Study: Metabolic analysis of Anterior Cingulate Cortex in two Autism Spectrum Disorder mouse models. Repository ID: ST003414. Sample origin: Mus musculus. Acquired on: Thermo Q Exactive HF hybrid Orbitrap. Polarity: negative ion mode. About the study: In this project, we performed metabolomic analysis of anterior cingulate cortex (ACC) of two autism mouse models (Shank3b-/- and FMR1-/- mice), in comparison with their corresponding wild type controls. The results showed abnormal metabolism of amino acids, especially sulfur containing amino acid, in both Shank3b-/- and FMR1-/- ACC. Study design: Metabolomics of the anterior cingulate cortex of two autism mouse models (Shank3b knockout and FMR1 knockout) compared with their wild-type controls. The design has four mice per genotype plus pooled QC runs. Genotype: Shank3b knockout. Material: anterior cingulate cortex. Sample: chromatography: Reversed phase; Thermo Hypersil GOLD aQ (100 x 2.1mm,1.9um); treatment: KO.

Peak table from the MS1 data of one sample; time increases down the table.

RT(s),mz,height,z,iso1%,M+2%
631,115.9173,1.5e5,-,-,-
631,115.8979,2.7e5,-,-,-
631,115.9427,2.7e5,-,-,-
632,236.0424,1.2e5,-,-,-
632,160.9392,2.2e5,-,-,-
632,1285.8973,1.8e5,-,-,-
632,301.1600,3.2e5,1,16,-
632,115.8989,2.8e5,-,-,-
632,116.9059,1.7e5,-,-,-
633,1285.6480,1.5e5,2,80,-
634,115.9443,3.0e5,-,-,-
635,115.9231,2.8e5,-,-,-
635,116.9309,1.8e5,-,-,-
636,243.1608,6.1e5,1,15,-
637,200.1742,1.1e5,-,-,-
637,1298.1169,1.1e5,-,-,-
638,115.9171,1.3e5,-,-,-
638,1063.1942,1.2e5,3,134,-
638,201.1502,2.1e5,-,-,-
640,115.8980,2.8e5,-,-,-
641,173.1189,3.5e5,-,-,-
642,115.9163,1.7e5,-,-,-
642,115.9444,2.9e5,-,-,-
642,116.9525,1.8e5,-,-,-
642,295.1230,1.3e5,-,-,-
643,498.1933,1.4e5,1,30,-
644,160.9392,2.3e5,-,-,-
644,115.9166,1.5e5,-,-,-
645,255.0704,1.8e5,-,-,-
647,318.0789,1.6e5,-,-,-
647,413.0361,1.3e5,-,-,-
647,353.0146,1.5e5,-,-,-
647,236.0757,2.5e5,-,-,-
648,236.0408,1.2e5,-,-,-
648,115.9233,3.2e5,-,-,-
648,116.9309,1.9e5,-,-,-
649,115.9165,1.6e5,-,-,-
650,259.1094,5.0e5,1,14,-
650,115.9166,1.4e5,-,-,-
650,293.0976,3.7e5,1,19,-
